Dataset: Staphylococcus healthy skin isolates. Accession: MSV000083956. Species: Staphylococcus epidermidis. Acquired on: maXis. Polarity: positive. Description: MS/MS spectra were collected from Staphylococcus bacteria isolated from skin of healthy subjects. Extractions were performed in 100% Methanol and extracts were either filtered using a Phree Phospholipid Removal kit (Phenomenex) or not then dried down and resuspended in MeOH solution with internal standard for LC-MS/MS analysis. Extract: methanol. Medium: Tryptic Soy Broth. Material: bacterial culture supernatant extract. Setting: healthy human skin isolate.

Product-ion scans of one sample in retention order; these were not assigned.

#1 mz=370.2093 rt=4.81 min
- LARGE [> 40 %]: 229.154
- MEDIUM [10–40 %]: 183.145, 206.055, 211.147, 230.161, 273.135, 274.141, 301.134
- SMALL [≤ 10 %]: 86.097, 132.105, 163.055, 184.141, 188.040, 205.067, 209.134, 217.074, 230.134, 255.124, 301.068, 302.137, 323.165, 331.046

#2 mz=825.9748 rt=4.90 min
- LARGE [> 40 %]: 825.964
- MEDIUM [10–40 %]: 229.154, 236.982, 245.890, 247.082, 263.891, 280.175, 340.037, 358.878, 402.157, 420.253, 421.932, 439.292, 447.933, 453.235, 471.191, 500.164, 502.759, 658.006, 722.253, 753.667, 806.364

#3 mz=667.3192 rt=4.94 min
- LARGE [> 40 %]: 264.112, 292.107
- MEDIUM [10–40 %]: 293.111
- SMALL [≤ 10 %]: 213.065, 229.149, 265.114

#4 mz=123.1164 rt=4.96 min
- LARGE [> 40 %]: 123.117
- MEDIUM [10–40 %]: 81.074

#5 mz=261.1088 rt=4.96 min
- LARGE [> 40 %]: 261.112
- MEDIUM [10–40 %]: 132.090, 147.116, 167.109, 180.163, 200.000, 219.112, 221.017, 229.042, 238.999, 243.163, 244.128, 251.111
- SMALL [≤ 10 %]: 172.954, 213.974, 237.092

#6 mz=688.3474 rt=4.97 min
- LARGE [> 40 %]: 183.147, 211.142, 268.071, 326.209, 335.151, 363.145, 573.280
- MEDIUM [10–40 %]: 229.158, 250.063, 269.079, 336.147, 364.144, 460.196, 574.278
- SMALL [≤ 10 %]: 212.102, 251.050, 268.011, 327.217, 444.221, 460.011, 461.194, 595.679

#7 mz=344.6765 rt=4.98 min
- LARGE [> 40 %]: 268.070, 335.150
- MEDIUM [10–40 %]: 86.098, 108.057, 116.069, 117.072, 175.096, 235.148, 243.100, 269.067, 327.955, 343.174
- SMALL [≤ 10 %]: 182.077, 230.158, 234.021, 247.109, 257.982, 265.103, 270.094, 285.108, 336.153, 343.139

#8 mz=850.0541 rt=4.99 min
- LARGE [> 40 %]: 808.007, 850.044
- MEDIUM [10–40 %]: 130.103, 198.133, 231.075, 232.080, 234.115, 244.125, 245.107, 245.918, 320.921, 340.189, 347.145, 365.185, 399.104, 412.242, 417.136, 524.286, 543.971, 619.029, 644.332, 809.011

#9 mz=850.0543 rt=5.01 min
- LARGE [> 40 %]: 808.000
- MEDIUM [10–40 %]: 201.132, 230.120, 231.083, 237.084, 365.192, 417.138, 675.980, 807.904, 809.004, 829.376
- SMALL [≤ 10 %]: 129.101, 256.794, 279.095, 289.081, 339.935, 341.182, 464.250, 626.385, 630.167, 643.315, 676.972

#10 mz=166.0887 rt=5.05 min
- LARGE [> 40 %]: 166.088
- MEDIUM [10–40 %]: 106.029, 120.075, 125.094, 131.049, 138.996, 149.134
- SMALL [≤ 10 %]: 143.998, 162.002

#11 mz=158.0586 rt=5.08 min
- LARGE [> 40 %]: 101.057, 103.077, 158.059
- MEDIUM [10–40 %]: 89.059, 93.070, 115.964, 117.091, 133.972

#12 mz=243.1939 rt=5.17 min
- LARGE [> 40 %]: 243.191
- MEDIUM [10–40 %]: 83.083, 95.084, 97.104, 102.042, 125.102, 149.128, 179.078, 179.174, 189.160, 226.163
- SMALL [≤ 10 %]: 190.887, 197.186

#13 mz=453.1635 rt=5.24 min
- LARGE [> 40 %]: 453.164
- MEDIUM [10–40 %]: 119.083, 164.927, 209.101, 213.139, 227.106, 241.151, 249.003, 263.115, 336.044, 351.120, 382.270, 410.894, 430.167, 436.190
- SMALL [≤ 10 %]: 448.235

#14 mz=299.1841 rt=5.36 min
- LARGE [> 40 %]: 299.183
- MEDIUM [10–40 %]: 116.001, 139.070, 171.122, 237.208, 239.146, 239.241, 246.236, 257.240, 279.214, 280.216
- SMALL [≤ 10 %]: 87.087, 187.151, 208.856, 253.164, 261.210, 297.237

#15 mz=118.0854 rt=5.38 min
- LARGE [> 40 %]: 118.085

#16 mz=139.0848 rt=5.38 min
- LARGE [> 40 %]: 139.088
- MEDIUM [10–40 %]: 121.077

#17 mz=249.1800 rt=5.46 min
- LARGE [> 40 %]: 249.177
- MEDIUM [10–40 %]: 133.068, 221.019, 243.061
- SMALL [≤ 10 %]: 118.040, 153.092

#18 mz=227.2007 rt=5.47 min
- LARGE [> 40 %]: 227.205
- MEDIUM [10–40 %]: 181.095, 209.183
- SMALL [≤ 10 %]: 83.085, 149.111, 208.950, 222.034

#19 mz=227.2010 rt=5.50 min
- LARGE [> 40 %]: 142.951, 149.060, 168.213, 180.002, 181.095, 185.099, 185.982, 187.071, 191.158, 191.178, 209.093

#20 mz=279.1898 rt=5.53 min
- LARGE [> 40 %]: 279.187
- MEDIUM [10–40 %]: 139.074, 162.142, 177.051, 178.072, 185.051, 196.131, 205.084, 219.076, 220.941, 234.089, 261.107, 277.171
- SMALL [≤ 10 %]: 181.115

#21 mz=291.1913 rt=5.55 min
- LARGE [> 40 %]: 291.188
- MEDIUM [10–40 %]: 80.944, 236.108, 265.105
- SMALL [≤ 10 %]: 235.174

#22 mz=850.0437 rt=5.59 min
- LARGE [> 40 %]: 808.009
- MEDIUM [10–40 %]: 180.896, 231.916, 243.262, 248.915, 249.008, 259.090, 278.843, 314.906, 321.202, 337.953, 408.050, 412.222, 428.204, 582.105, 583.740, 680.019, 695.971, 788.998, 807.943, 808.987, 829.082

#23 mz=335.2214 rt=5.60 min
- LARGE [> 40 %]: 136.068, 161.121, 162.008, 197.135, 204.135, 224.071, 313.201, 331.403, 333.193
- MEDIUM [10–40 %]: 298.196

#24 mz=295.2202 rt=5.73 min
- LARGE [> 40 %]: 97.101, 165.054, 221.117, 277.179
- MEDIUM [10–40 %]: 120.082, 165.015, 193.122, 221.077, 222.117, 276.173, 277.119, 277.220, 278.163
- SMALL [≤ 10 %]: 293.166

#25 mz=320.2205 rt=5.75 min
- LARGE [> 40 %]: 120.083, 166.089, 320.217
- MEDIUM [10–40 %]: 82.945, 120.123, 166.050, 167.094, 225.088, 301.066, 311.031, 318.279
- SMALL [≤ 10 %]: 317.242

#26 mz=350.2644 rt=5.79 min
- LARGE [> 40 %]: 350.267
- MEDIUM [10–40 %]: 196.861, 214.855, 219.111, 251.129, 307.088
- SMALL [≤ 10 %]: 204.151

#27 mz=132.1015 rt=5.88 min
- LARGE [> 40 %]: 86.097, 132.099
- MEDIUM [10–40 %]: 87.101, 116.072

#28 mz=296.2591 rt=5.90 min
- LARGE [> 40 %]: 279.233
- MEDIUM [10–40 %]: 95.084, 115.112, 156.144, 251.245, 257.245, 259.943, 275.262, 277.229, 278.245, 279.114, 294.255
- SMALL [≤ 10 %]: 181.149, 257.145

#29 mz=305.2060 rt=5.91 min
- LARGE [> 40 %]: 305.203
- MEDIUM [10–40 %]: 199.104
- SMALL [≤ 10 %]: 165.086, 212.244, 257.079

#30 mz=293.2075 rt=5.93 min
- LARGE [> 40 %]: 293.206
- MEDIUM [10–40 %]: 117.088
- SMALL [≤ 10 %]: 90.064, 195.042, 223.939, 247.009, 247.853, 253.124, 291.188
